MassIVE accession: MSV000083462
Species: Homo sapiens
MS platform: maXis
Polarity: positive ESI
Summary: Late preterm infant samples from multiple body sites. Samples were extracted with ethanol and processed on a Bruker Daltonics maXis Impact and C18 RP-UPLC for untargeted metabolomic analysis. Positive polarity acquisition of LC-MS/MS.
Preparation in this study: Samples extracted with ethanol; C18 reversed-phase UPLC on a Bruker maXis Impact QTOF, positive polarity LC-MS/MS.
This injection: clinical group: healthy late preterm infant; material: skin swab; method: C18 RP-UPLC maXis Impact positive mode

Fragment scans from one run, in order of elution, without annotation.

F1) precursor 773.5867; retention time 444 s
| m/z | rel. int. |
|---|---|
| 85.105 | 8 |
| 89.064 | 38 |
| 117.096 | 11 |
| 127.152 | 9 |
| 133.090 | 100 |
| 177.117 | 48 |
| 183.218 | 25 |
| 221.145 | 12 |
| 271.273 | 6 |
| 315.299 | 8 |

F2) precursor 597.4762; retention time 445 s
| m/z | rel. int. |
|---|---|
| 85.105 | 12 |
| 89.064 | 54 |
| 113.138 | 6 |
| 127.153 | 7 |
| 133.090 | 100 |
| 134.093 | 6 |
| 177.118 | 41 |
| 183.216 | 11 |
| 318.217 | 7 |
| 415.267 | 7 |

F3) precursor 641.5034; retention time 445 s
| m/z | rel. int. |
|---|---|
| 85.105 | 12 |
| 89.064 | 55 |
| 127.152 | 8 |
| 133.090 | 100 |
| 177.118 | 42 |
| 183.216 | 16 |
| 325.208 | 16 |
| 337.114 | 13 |
| 340.229 | 11 |
| 459.296 | 8 |

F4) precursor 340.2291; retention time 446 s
| m/z | rel. int. |
|---|---|
| 105.038 | 17 |
| 161.070 | 12 |
| 207.062 | 18 |
| 233.077 | 17 |
| 251.087 | 35 |
| 277.103 | 24 |
| 298.284 | 29 |
| 318.213 | 14 |
| 321.132 | 13 |
| 340.230 | 100 |

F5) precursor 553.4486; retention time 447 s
| m/z | rel. int. |
|---|---|
| 85.105 | 16 |
| 89.063 | 68 |
| 117.094 | 9 |
| 133.090 | 100 |
| 134.094 | 9 |
| 177.118 | 38 |
| 183.216 | 8 |
| 221.145 | 8 |
| 340.229 | 29 |
| 340.731 | 8 |

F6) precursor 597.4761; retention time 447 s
| m/z | rel. int. |
|---|---|
| 85.104 | 10 |
| 89.064 | 54 |
| 133.090 | 100 |
| 134.093 | 8 |
| 177.118 | 39 |
| 183.216 | 14 |
| 221.145 | 8 |
| 318.213 | 7 |
| 384.258 | 16 |
| 384.758 | 7 |

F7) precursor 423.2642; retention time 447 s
| m/z | rel. int. |
|---|---|
| 134.988 | 9 |
| 153.000 | 45 |
| 162.984 | 31 |
| 163.989 | 2 |
| 180.995 | 100 |
| 181.999 | 4 |
| 199.006 | 17 |
| 237.060 | 4 |
| 255.071 | 2 |
| 311.135 | 2 |

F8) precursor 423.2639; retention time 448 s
| m/z | rel. int. |
|---|---|
| 89.064 | 2 |
| 133.090 | 2 |
| 134.988 | 11 |
| 153.000 | 51 |
| 154.003 | 2 |
| 162.984 | 35 |
| 180.995 | 100 |
| 181.999 | 5 |
| 199.006 | 17 |
| 237.059 | 4 |

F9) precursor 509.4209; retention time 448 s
| m/z | rel. int. |
|---|---|
| 85.105 | 11 |
| 89.063 | 62 |
| 133.090 | 100 |
| 177.117 | 35 |
| 183.216 | 9 |
| 274.187 | 8 |
| 283.183 | 8 |
| 296.202 | 46 |
| 296.703 | 13 |
| 327.211 | 12 |

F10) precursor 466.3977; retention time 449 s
| m/z | rel. int. |
|---|---|
| 71.090 | 10 |
| 85.106 | 18 |
| 89.064 | 83 |
| 133.090 | 100 |
| 161.069 | 8 |
| 177.117 | 35 |
| 180.995 | 26 |
| 239.156 | 9 |
| 252.175 | 23 |
| 283.183 | 15 |

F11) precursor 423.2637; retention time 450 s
| m/z | rel. int. |
|---|---|
| 89.064 | 6 |
| 133.090 | 6 |
| 134.988 | 10 |
| 152.999 | 51 |
| 162.984 | 34 |
| 163.987 | 2 |
| 180.995 | 100 |
| 181.999 | 4 |
| 199.006 | 16 |
| 237.060 | 4 |

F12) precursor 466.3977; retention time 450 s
| m/z | rel. int. |
|---|---|
| 71.091 | 7 |
| 85.105 | 21 |
| 89.063 | 85 |
| 133.089 | 100 |
| 134.093 | 7 |
| 177.117 | 28 |
| 180.995 | 16 |
| 239.155 | 8 |
| 252.176 | 10 |
| 283.183 | 13 |

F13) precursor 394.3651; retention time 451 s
| m/z | rel. int. |
|---|---|
| 85.105 | 17 |
| 89.063 | 66 |
| 107.074 | 11 |
| 133.090 | 100 |
| 151.102 | 31 |
| 177.114 | 17 |
| 195.128 | 73 |
| 230.160 | 20 |
| 251.087 | 12 |
| 391.759 | 11 |

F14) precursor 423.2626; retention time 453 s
| m/z | rel. int. |
|---|---|
| 89.063 | 5 |
| 133.090 | 5 |
| 134.989 | 12 |
| 152.999 | 49 |
| 154.003 | 2 |
| 162.984 | 31 |
| 180.995 | 100 |
| 181.997 | 5 |
| 199.006 | 15 |
| 237.058 | 5 |

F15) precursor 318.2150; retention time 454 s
| m/z | rel. int. |
|---|---|
| 149.063 | 28 |
| 150.067 | 17 |
| 161.070 | 17 |
| 163.033 | 18 |
| 183.083 | 14 |
| 207.059 | 39 |
| 233.075 | 19 |
| 251.086 | 35 |
| 277.104 | 32 |
| 318.215 | 100 |

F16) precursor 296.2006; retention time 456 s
| m/z | rel. int. |
|---|---|
| 139.056 | 19 |
| 163.033 | 22 |
| 181.044 | 23 |
| 183.083 | 35 |
| 205.098 | 36 |
| 207.060 | 49 |
| 233.079 | 22 |
| 251.086 | 58 |
| 277.106 | 45 |
| 296.202 | 100 |

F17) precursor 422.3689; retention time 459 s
| m/z | rel. int. |
|---|---|
| 85.103 | 14 |
| 89.063 | 100 |
| 133.090 | 72 |
| 134.092 | 13 |
| 152.999 | 23 |
| 162.979 | 14 |
| 177.117 | 10 |
| 180.994 | 49 |
| 239.154 | 25 |
| 240.161 | 10 |

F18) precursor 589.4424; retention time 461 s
| m/z | rel. int. |
|---|---|
| 409.359 | 1 |
| 587.424 | 2 |
| 589.443 | 100 |

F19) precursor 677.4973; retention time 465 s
| m/z | rel. int. |
|---|---|
| 337.114 | 6 |
| 338.118 | 1 |
| 355.292 | 1 |
| 365.146 | 12 |
| 366.148 | 2 |
| 631.406 | 1 |
| 675.430 | 1 |
| 675.484 | 1 |
| 677.497 | 100 |

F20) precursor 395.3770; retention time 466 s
| m/z | rel. int. |
|---|---|
| 105.073 | 19 |
| 107.088 | 21 |
| 131.090 | 26 |
| 133.104 | 34 |
| 145.104 | 100 |
| 147.120 | 49 |
| 157.107 | 23 |
| 159.121 | 73 |
| 199.153 | 21 |
| 395.376 | 69 |

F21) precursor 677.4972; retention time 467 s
| m/z | rel. int. |
|---|---|
| 133.090 | 1 |
| 337.113 | 8 |
| 338.119 | 2 |
| 355.291 | 1 |
| 361.282 | 1 |
| 365.145 | 15 |
| 366.148 | 3 |
| 674.482 | 1 |
| 675.468 | 1 |
| 677.498 | 100 |

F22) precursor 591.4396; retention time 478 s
| m/z | rel. int. |
|---|---|
| 157.105 | 1 |
| 393.361 | 2 |
| 411.372 | 100 |
| 412.375 | 34 |
| 413.380 | 4 |
| 429.382 | 4 |
| 430.386 | 1 |
| 589.443 | 25 |
| 591.446 | 2 |

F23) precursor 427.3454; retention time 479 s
| m/z | rel. int. |
|---|---|
| 243.178 | 3 |
| 273.229 | 2 |
| 339.284 | 4 |
| 340.286 | 4 |
| 381.322 | 15 |
| 382.330 | 4 |
| 427.348 | 100 |

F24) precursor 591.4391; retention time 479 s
| m/z | rel. int. |
|---|---|
| 81.073 | 1 |
| 157.106 | 1 |
| 393.365 | 2 |
| 411.371 | 100 |
| 412.376 | 31 |
| 413.378 | 4 |
| 429.382 | 4 |
| 430.384 | 1 |
| 589.441 | 34 |

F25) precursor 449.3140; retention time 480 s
| m/z | rel. int. |
|---|---|
| 133.089 | 5 |
| 239.155 | 4 |
| 321.247 | 5 |
| 447.303 | 12 |
| 449.313 | 100 |

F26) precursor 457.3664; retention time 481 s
| m/z | rel. int. |
|---|---|
| 121.104 | 3 |
| 173.137 | 3 |
| 193.163 | 4 |
| 403.347 | 3 |
| 421.354 | 29 |
| 422.359 | 11 |
| 437.351 | 12 |
| 439.368 | 11 |
| 455.363 | 85 |
| 457.361 | 100 |

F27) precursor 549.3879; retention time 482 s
| m/z | rel. int. |
|---|---|
| 337.054 | 1 |
| 337.110 | 6 |
| 338.118 | 1 |
| 381.202 | 1 |
| 421.233 | 1 |
| 545.413 | 3 |
| 546.417 | 58 |
| 547.381 | 10 |
| 547.421 | 16 |
| 549.388 | 100 |

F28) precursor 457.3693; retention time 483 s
| m/z | rel. int. |
|---|---|
| 133.102 | 6 |
| 187.152 | 6 |
| 215.149 | 7 |
| 404.353 | 4 |
| 421.358 | 51 |
| 422.362 | 18 |
| 437.352 | 12 |
| 439.366 | 15 |
| 440.369 | 6 |
| 455.361 | 100 |

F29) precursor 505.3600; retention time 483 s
| m/z | rel. int. |
|---|---|
| 186.093 | 1 |
| 337.137 | 1 |
| 337.174 | 1 |
| 377.203 | 1 |
| 501.383 | 2 |
| 502.391 | 71 |
| 503.395 | 22 |
| 505.361 | 100 |

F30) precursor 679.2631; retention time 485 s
| m/z | rel. int. |
|---|---|
| 337.112 | 57 |
| 338.115 | 11 |
| 365.143 | 100 |
| 366.146 | 26 |
| 367.150 | 4 |
| 514.420 | 3 |
| 515.421 | 3 |
| 676.455 | 3 |
| 677.347 | 2 |
| 677.494 | 74 |

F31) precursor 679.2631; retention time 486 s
| m/z | rel. int. |
|---|---|
| 337.111 | 51 |
| 338.112 | 11 |
| 339.113 | 3 |
| 365.144 | 100 |
| 366.146 | 22 |
| 367.149 | 4 |
| 514.419 | 4 |
| 515.425 | 3 |
| 676.430 | 2 |
| 677.495 | 76 |

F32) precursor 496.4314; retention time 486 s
| m/z | rel. int. |
|---|---|
| 89.062 | 11 |
| 121.106 | 10 |
| 133.087 | 14 |
| 365.203 | 20 |
| 385.157 | 10 |
| 439.204 | 18 |
| 441.219 | 18 |
| 493.340 | 100 |
| 494.345 | 44 |
| 494.572 | 19 |

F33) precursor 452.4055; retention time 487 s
| m/z | rel. int. |
|---|---|
| 107.089 | 7 |
| 389.351 | 8 |
| 417.346 | 28 |
| 418.348 | 8 |
| 435.346 | 9 |
| 437.348 | 14 |
| 449.317 | 100 |
| 450.319 | 38 |

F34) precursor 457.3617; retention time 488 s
| m/z | rel. int. |
|---|---|
| 149.098 | 1 |
| 175.151 | 1 |
| 189.167 | 1 |
| 191.184 | 1 |
| 421.353 | 4 |
| 422.355 | 1 |
| 437.355 | 2 |
| 439.365 | 2 |
| 455.360 | 13 |
| 457.360 | 100 |

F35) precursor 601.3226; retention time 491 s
| m/z | rel. int. |
|---|---|
| 179.071 | 9 |
| 259.040 | 12 |
| 315.104 | 33 |
| 316.107 | 6 |
| 471.188 | 8 |
| 499.254 | 8 |
| 527.250 | 12 |
| 545.258 | 18 |
| 599.429 | 13 |
| 601.324 | 100 |

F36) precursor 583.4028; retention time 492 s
| m/z | rel. int. |
|---|---|
| 180.994 | 69 |
| 199.002 | 14 |
| 235.005 | 51 |
| 236.011 | 15 |
| 244.990 | 25 |
| 263.001 | 98 |
| 264.003 | 33 |
| 265.010 | 13 |
| 320.070 | 14 |
| 583.405 | 100 |

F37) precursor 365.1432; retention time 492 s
| m/z | rel. int. |
|---|---|
| 105.039 | 6 |
| 243.103 | 8 |
| 365.143 | 100 |

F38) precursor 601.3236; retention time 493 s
| m/z | rel. int. |
|---|---|
| 179.071 | 11 |
| 259.039 | 13 |
| 315.103 | 35 |
| 316.105 | 4 |
| 471.184 | 9 |
| 499.254 | 10 |
| 501.270 | 5 |
| 527.249 | 17 |
| 545.261 | 15 |
| 601.323 | 100 |

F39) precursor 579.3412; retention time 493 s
| m/z | rel. int. |
|---|---|
| 180.993 | 46 |
| 199.004 | 8 |
| 216.995 | 8 |
| 235.005 | 33 |
| 237.059 | 10 |
| 244.989 | 19 |
| 263.001 | 100 |
| 264.004 | 11 |
| 319.065 | 12 |
| 449.202 | 8 |

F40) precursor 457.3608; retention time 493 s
| m/z | rel. int. |
|---|---|
| 121.105 | 2 |
| 127.043 | 4 |
| 149.065 | 3 |
| 153.019 | 2 |
| 171.035 | 2 |
| 199.027 | 11 |
| 217.040 | 2 |
| 437.354 | 3 |
| 455.350 | 3 |
| 457.359 | 100 |

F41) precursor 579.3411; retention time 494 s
| m/z | rel. int. |
|---|---|
| 180.993 | 50 |
| 199.005 | 10 |
| 219.009 | 8 |
| 235.005 | 37 |
| 237.057 | 11 |
| 244.990 | 19 |
| 263.000 | 100 |
| 264.004 | 9 |
| 319.065 | 14 |
| 449.203 | 8 |

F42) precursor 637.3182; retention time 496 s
| m/z | rel. int. |
|---|---|
| 147.119 | 6 |
| 337.030 | 27 |
| 393.095 | 30 |
| 394.098 | 6 |
| 525.192 | 29 |
| 526.197 | 7 |
| 581.254 | 100 |
| 582.257 | 30 |
| 583.256 | 6 |
| 637.317 | 41 |

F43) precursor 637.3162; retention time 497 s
| m/z | rel. int. |
|---|---|
| 147.120 | 11 |
| 325.205 | 9 |
| 337.031 | 32 |
| 393.096 | 40 |
| 394.094 | 7 |
| 525.190 | 40 |
| 526.199 | 9 |
| 581.254 | 100 |
| 582.256 | 30 |
| 637.319 | 37 |

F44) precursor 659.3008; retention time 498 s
| m/z | rel. int. |
|---|---|
| 136.067 | 5 |
| 337.112 | 9 |
| 657.315 | 5 |
| 657.466 | 100 |
| 659.302 | 37 |

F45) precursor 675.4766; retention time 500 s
| m/z | rel. int. |
|---|---|
| 337.113 | 54 |
| 338.112 | 7 |
| 365.143 | 100 |
| 366.142 | 14 |
| 581.249 | 8 |
| 672.445 | 9 |
| 672.486 | 7 |
| 673.446 | 9 |
| 673.497 | 15 |
| 675.477 | 45 |

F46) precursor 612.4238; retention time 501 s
| m/z | rel. int. |
|---|---|
| 151.112 | 4 |
| 269.142 | 5 |
| 283.267 | 4 |
| 317.179 | 6 |
| 561.246 | 4 |
| 609.374 | 6 |
| 609.419 | 8 |
| 609.921 | 4 |
| 610.436 | 5 |
| 612.425 | 100 |

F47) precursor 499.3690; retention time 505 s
| m/z | rel. int. |
|---|---|
| 191.185 | 3 |
| 455.365 | 2 |
| 497.288 | 5 |
| 497.334 | 7 |
| 497.387 | 16 |
| 499.371 | 100 |

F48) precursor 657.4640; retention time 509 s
| m/z | rel. int. |
|---|---|
| 337.111 | 8 |
| 654.446 | 4 |
| 655.450 | 10 |
| 657.466 | 100 |

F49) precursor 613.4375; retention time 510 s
| m/z | rel. int. |
|---|---|
| 317.177 | 6 |
| 610.436 | 3 |
| 611.357 | 3 |
| 611.419 | 26 |
| 611.922 | 20 |
| 613.439 | 100 |

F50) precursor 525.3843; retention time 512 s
| m/z | rel. int. |
|---|---|
| 161.099 | 3 |
| 203.184 | 4 |
| 211.098 | 3 |
| 522.358 | 2 |
| 522.599 | 3 |
| 523.372 | 12 |
| 525.386 | 100 |

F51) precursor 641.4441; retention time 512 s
| m/z | rel. int. |
|---|---|
| 305.163 | 5 |
| 325.204 | 9 |
| 326.212 | 4 |
| 337.111 | 8 |
| 345.208 | 2 |
| 638.428 | 4 |
| 639.407 | 4 |
| 639.899 | 2 |
| 641.445 | 100 |

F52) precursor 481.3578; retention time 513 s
| m/z | rel. int. |
|---|---|
| 89.061 | 5 |
| 479.304 | 6 |
| 479.335 | 10 |
| 481.357 | 100 |

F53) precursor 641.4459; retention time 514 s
| m/z | rel. int. |
|---|---|
| 305.159 | 3 |
| 325.205 | 6 |
| 326.210 | 2 |
| 337.113 | 4 |
| 447.299 | 2 |
| 638.422 | 2 |
| 639.429 | 4 |
| 641.444 | 100 |

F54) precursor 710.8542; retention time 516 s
| m/z | rel. int. |
|---|---|
| 108.090 | 6 |
| 137.108 | 6 |
| 175.136 | 6 |
| 337.113 | 10 |
| 365.143 | 100 |
| 366.144 | 26 |
| 707.440 | 5 |
| 707.493 | 18 |
| 708.436 | 9 |
| 708.503 | 10 |

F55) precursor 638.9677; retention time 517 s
| m/z | rel. int. |
|---|---|
| 305.166 | 28 |
| 309.281 | 21 |
| 325.205 | 79 |
| 337.112 | 100 |
| 447.306 | 21 |
| 635.452 | 27 |
| 637.449 | 46 |

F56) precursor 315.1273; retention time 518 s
| m/z | rel. int. |
|---|---|
| 105.036 | 30 |
| 106.039 | 4 |
| 149.062 | 100 |
| 150.067 | 10 |

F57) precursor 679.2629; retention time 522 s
| m/z | rel. int. |
|---|---|
| 337.110 | 56 |
| 338.115 | 11 |
| 339.115 | 2 |
| 365.033 | 2 |
| 365.142 | 100 |
| 366.145 | 23 |
| 367.148 | 3 |
| 675.948 | 2 |
| 676.465 | 2 |
| 677.454 | 6 |

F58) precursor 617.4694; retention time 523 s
| m/z | rel. int. |
|---|---|
| 393.977 | 17 |
| 413.982 | 11 |
| 415.981 | 15 |
| 455.992 | 15 |
| 476.001 | 23 |
| 477.993 | 28 |
| 540.015 | 95 |
| 558.022 | 31 |
| 615.453 | 14 |
| 617.470 | 100 |

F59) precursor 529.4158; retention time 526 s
| m/z | rel. int. |
|---|---|
| 527.400 | 3 |
| 529.415 | 100 |

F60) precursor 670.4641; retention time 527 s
| m/z | rel. int. |
|---|---|
| 117.094 | 2 |
| 365.138 | 3 |
| 667.425 | 5 |
| 667.486 | 4 |
| 667.523 | 5 |
| 668.416 | 2 |
| 668.500 | 1 |
| 668.531 | 2 |
| 670.465 | 100 |

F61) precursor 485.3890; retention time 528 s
| m/z | rel. int. |
|---|---|
| 485.386 | 100 |

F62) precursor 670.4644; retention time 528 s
| m/z | rel. int. |
|---|---|
| 175.138 | 1 |
| 365.143 | 2 |
| 389.257 | 1 |
| 407.209 | 2 |
| 667.398 | 2 |
| 667.431 | 3 |
| 667.516 | 3 |
| 668.413 | 2 |
| 668.530 | 1 |
| 670.465 | 100 |

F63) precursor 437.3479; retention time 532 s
| m/z | rel. int. |
|---|---|
| 107.087 | 1 |
| 121.102 | 1 |
| 137.131 | 1 |
| 173.136 | 1 |
| 187.150 | 1 |
| 199.150 | 1 |
| 213.131 | 1 |
| 419.339 | 2 |
| 420.340 | 1 |
| 437.348 | 100 |

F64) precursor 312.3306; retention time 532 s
| m/z | rel. int. |
|---|---|
| 88.078 | 15 |
| 105.036 | 23 |
| 106.038 | 4 |
| 116.974 | 7 |
| 135.082 | 10 |
| 139.992 | 8 |
| 149.062 | 94 |
| 312.331 | 100 |

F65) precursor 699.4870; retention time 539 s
| m/z | rel. int. |
|---|---|
| 117.093 | 2 |
| 157.106 | 1 |
| 175.135 | 2 |
| 337.107 | 4 |
| 389.257 | 2 |
| 447.297 | 3 |
| 505.346 | 1 |
| 563.388 | 2 |
| 697.482 | 3 |
| 699.486 | 100 |

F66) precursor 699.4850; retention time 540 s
| m/z | rel. int. |
|---|---|
| 115.074 | 1 |
| 117.093 | 2 |
| 157.122 | 2 |
| 175.132 | 2 |
| 337.110 | 2 |
| 447.298 | 3 |
| 505.335 | 2 |
| 696.972 | 1 |
| 697.451 | 2 |
| 699.485 | 100 |

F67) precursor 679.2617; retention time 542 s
| m/z | rel. int. |
|---|---|
| 108.087 | 4 |
| 115.077 | 2 |
| 117.093 | 4 |
| 337.110 | 45 |
| 338.114 | 9 |
| 365.073 | 2 |
| 365.141 | 100 |
| 366.144 | 21 |
| 367.143 | 3 |
| 677.443 | 3 |

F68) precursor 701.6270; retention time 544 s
| m/z | rel. int. |
|---|---|
| 384.332 | 67 |
| 385.335 | 17 |
| 401.358 | 34 |
| 402.364 | 13 |
| 665.609 | 23 |
| 666.614 | 13 |
| 698.478 | 30 |
| 698.982 | 26 |
| 699.485 | 100 |
| 699.986 | 62 |

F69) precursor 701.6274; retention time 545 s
| m/z | rel. int. |
|---|---|
| 384.331 | 64 |
| 385.336 | 17 |
| 401.359 | 32 |
| 402.367 | 7 |
| 665.607 | 25 |
| 666.610 | 11 |
| 698.477 | 49 |
| 698.980 | 36 |
| 699.483 | 100 |
| 699.985 | 68 |

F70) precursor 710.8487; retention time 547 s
| m/z | rel. int. |
|---|---|
| 99.084 | 14 |
| 108.088 | 18 |
| 117.092 | 20 |
| 137.110 | 13 |
| 175.139 | 18 |
| 233.180 | 14 |
| 365.140 | 100 |
| 366.144 | 39 |
| 563.376 | 13 |
| 707.499 | 23 |

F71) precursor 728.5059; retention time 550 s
| m/z | rel. int. |
|---|---|
| 117.091 | 2 |
| 389.259 | 1 |
| 447.298 | 1 |
| 563.376 | 1 |
| 725.504 | 23 |
| 725.839 | 35 |
| 726.172 | 21 |
| 726.512 | 12 |
| 726.841 | 6 |
| 728.506 | 100 |

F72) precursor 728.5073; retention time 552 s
| m/z | rel. int. |
|---|---|
| 186.127 | 1 |
| 337.112 | 1 |
| 563.386 | 2 |
| 679.463 | 2 |
| 725.506 | 21 |
| 725.838 | 28 |
| 726.173 | 18 |
| 726.506 | 8 |
| 726.840 | 5 |
| 728.505 | 100 |

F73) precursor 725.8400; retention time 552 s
| m/z | rel. int. |
|---|---|
| 175.134 | 7 |
| 233.174 | 6 |
| 337.111 | 7 |
| 447.298 | 9 |
| 505.340 | 9 |
| 563.381 | 9 |
| 679.471 | 10 |
| 723.399 | 10 |
| 723.597 | 6 |
| 725.838 | 100 |

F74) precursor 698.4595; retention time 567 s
| m/z | rel. int. |
|---|---|
| 117.092 | 5 |
| 262.255 | 4 |
| 384.333 | 4 |
| 385.338 | 3 |
| 397.223 | 6 |
| 675.468 | 4 |
| 698.459 | 100 |

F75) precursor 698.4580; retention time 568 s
| m/z | rel. int. |
|---|---|
| 87.046 | 4 |
| 227.132 | 5 |
| 384.327 | 6 |
| 675.451 | 11 |
| 675.969 | 5 |
| 695.401 | 4 |
| 695.561 | 4 |
| 696.522 | 4 |
| 698.456 | 100 |

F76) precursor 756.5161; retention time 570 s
| m/z | rel. int. |
|---|---|
| 184.073 | 8 |
| 337.114 | 8 |
| 445.243 | 8 |
| 505.337 | 7 |
| 563.383 | 10 |
| 756.518 | 100 |

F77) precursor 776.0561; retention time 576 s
| m/z | rel. int. |
|---|---|
| 115.077 | 47 |
| 117.093 | 61 |
| 175.134 | 54 |
| 186.126 | 42 |
| 389.255 | 70 |
| 447.297 | 100 |
| 505.339 | 76 |
| 563.384 | 80 |
| 621.427 | 65 |
| 679.466 | 52 |

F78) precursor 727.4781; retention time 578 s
| m/z | rel. int. |
|---|---|
| 108.086 | 9 |
| 115.076 | 10 |
| 117.094 | 16 |
| 157.124 | 8 |
| 175.137 | 17 |
| 186.127 | 8 |
| 505.336 | 8 |
| 725.505 | 71 |
| 725.840 | 83 |
| 727.477 | 100 |

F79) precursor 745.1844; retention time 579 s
| m/z | rel. int. |
|---|---|
| 117.092 | 4 |
| 184.082 | 4 |
| 365.141 | 4 |
| 467.310 | 4 |
| 525.348 | 4 |
| 679.461 | 4 |
| 742.492 | 4 |
| 745.185 | 100 |

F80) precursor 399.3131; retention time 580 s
| m/z | rel. int. |
|---|---|
| 115.966 | 13 |
| 133.972 | 11 |
| 135.968 | 5 |
| 399.312 | 100 |

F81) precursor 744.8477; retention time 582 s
| m/z | rel. int. |
|---|---|
| 117.091 | 5 |
| 175.138 | 5 |
| 351.226 | 4 |
| 409.269 | 5 |
| 438.290 | 5 |
| 447.295 | 3 |
| 467.811 | 4 |
| 496.332 | 4 |
| 554.382 | 4 |
| 744.849 | 100 |

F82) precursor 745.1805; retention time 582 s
| m/z | rel. int. |
|---|---|
| 87.045 | 3 |
| 117.095 | 3 |
| 233.177 | 3 |
| 380.253 | 3 |
| 409.272 | 4 |
| 447.303 | 3 |
| 496.327 | 4 |
| 621.425 | 4 |
| 679.464 | 3 |
| 745.186 | 100 |

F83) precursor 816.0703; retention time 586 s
| m/z | rel. int. |
|---|---|
| 117.090 | 1 |
| 331.213 | 2 |
| 337.106 | 4 |
| 447.294 | 3 |
| 505.341 | 2 |
| 621.418 | 2 |
| 679.465 | 1 |
| 737.500 | 1 |
| 814.560 | 13 |
| 816.069 | 100 |

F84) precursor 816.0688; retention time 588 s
| m/z | rel. int. |
|---|---|
| 157.107 | 2 |
| 389.255 | 2 |
| 447.298 | 2 |
| 467.313 | 2 |
| 505.336 | 2 |
| 621.419 | 2 |
| 679.467 | 1 |
| 737.506 | 2 |
| 814.557 | 18 |
| 816.068 | 100 |

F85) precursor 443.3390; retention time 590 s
| m/z | rel. int. |
|---|---|
| 441.325 | 10 |
| 443.338 | 100 |

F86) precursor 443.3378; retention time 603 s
| m/z | rel. int. |
|---|---|
| 399.235 | 5 |
| 441.326 | 6 |
| 443.337 | 100 |

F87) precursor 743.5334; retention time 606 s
| m/z | rel. int. |
|---|---|
| 117.092 | 100 |
| 157.122 | 62 |
| 175.135 | 66 |
| 262.255 | 73 |
| 290.152 | 58 |
| 438.294 | 66 |
| 467.315 | 68 |
| 496.336 | 75 |
| 554.364 | 57 |
| 583.398 | 46 |

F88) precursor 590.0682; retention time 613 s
| m/z | rel. int. |
|---|---|
| 155.077 | 2 |
| 174.072 | 3 |
| 203.092 | 2 |
| 232.116 | 3 |
| 307.108 | 3 |
| 365.149 | 3 |
| 563.388 | 2 |
| 590.068 | 100 |

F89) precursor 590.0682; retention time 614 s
| m/z | rel. int. |
|---|---|
| 154.057 | 3 |
| 155.078 | 2 |
| 174.077 | 4 |
| 204.091 | 3 |
| 232.116 | 3 |
| 249.059 | 4 |
| 261.136 | 4 |
| 447.293 | 4 |
| 505.343 | 3 |
| 590.069 | 100 |

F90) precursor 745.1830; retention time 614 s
| m/z | rel. int. |
|---|---|
| 108.087 | 4 |
| 117.089 | 7 |
| 157.107 | 5 |
| 204.091 | 4 |
| 232.113 | 6 |
| 380.246 | 5 |
| 409.278 | 4 |
| 447.297 | 4 |
| 621.422 | 4 |
| 745.184 | 100 |

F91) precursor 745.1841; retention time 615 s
| m/z | rel. int. |
|---|---|
| 108.087 | 5 |
| 117.092 | 5 |
| 157.125 | 6 |
| 175.133 | 4 |
| 203.091 | 4 |
| 291.229 | 4 |
| 496.333 | 4 |
| 621.423 | 6 |
| 737.501 | 5 |
| 745.181 | 100 |

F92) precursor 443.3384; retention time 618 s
| m/z | rel. int. |
|---|---|
| 441.319 | 18 |
| 443.336 | 100 |

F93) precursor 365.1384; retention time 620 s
| m/z | rel. int. |
|---|---|
| 102.092 | 10 |
| 365.139 | 100 |

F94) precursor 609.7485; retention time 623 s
| m/z | rel. int. |
|---|---|
| 175.136 | 3 |
| 203.096 | 3 |
| 232.116 | 4 |
| 447.295 | 3 |
| 505.323 | 3 |
| 609.747 | 100 |

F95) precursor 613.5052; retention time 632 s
| m/z | rel. int. |
|---|---|
| 115.076 | 1 |
| 175.133 | 2 |
| 389.250 | 1 |
| 505.335 | 2 |
| 563.383 | 2 |
| 609.755 | 3 |
| 610.086 | 11 |
| 610.415 | 7 |
| 610.764 | 2 |
| 613.506 | 100 |

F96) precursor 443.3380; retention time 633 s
| m/z | rel. int. |
|---|---|
| 399.237 | 5 |
| 441.321 | 6 |
| 443.339 | 100 |

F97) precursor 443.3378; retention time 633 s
| m/z | rel. int. |
|---|---|
| 441.323 | 9 |
| 443.337 | 100 |

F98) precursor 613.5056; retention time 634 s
| m/z | rel. int. |
|---|---|
| 108.088 | 22 |
| 115.078 | 13 |
| 117.092 | 13 |
| 175.132 | 19 |
| 447.291 | 11 |
| 563.378 | 10 |
| 609.745 | 11 |
| 610.084 | 28 |
| 610.414 | 11 |
| 613.506 | 100 |

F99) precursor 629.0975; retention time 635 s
| m/z | rel. int. |
|---|---|
| 286.887 | 5 |
| 409.268 | 5 |
| 447.301 | 2 |
| 448.300 | 3 |
| 496.812 | 3 |
| 505.323 | 2 |
| 563.377 | 3 |
| 621.420 | 3 |
| 627.510 | 3 |
| 629.097 | 100 |

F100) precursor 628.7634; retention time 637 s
| m/z | rel. int. |
|---|---|
| 117.094 | 2 |
| 157.104 | 2 |
| 203.091 | 3 |
| 317.179 | 2 |
| 389.252 | 4 |
| 409.264 | 3 |
| 447.293 | 3 |
| 563.371 | 2 |
| 621.424 | 2 |
| 628.764 | 100 |
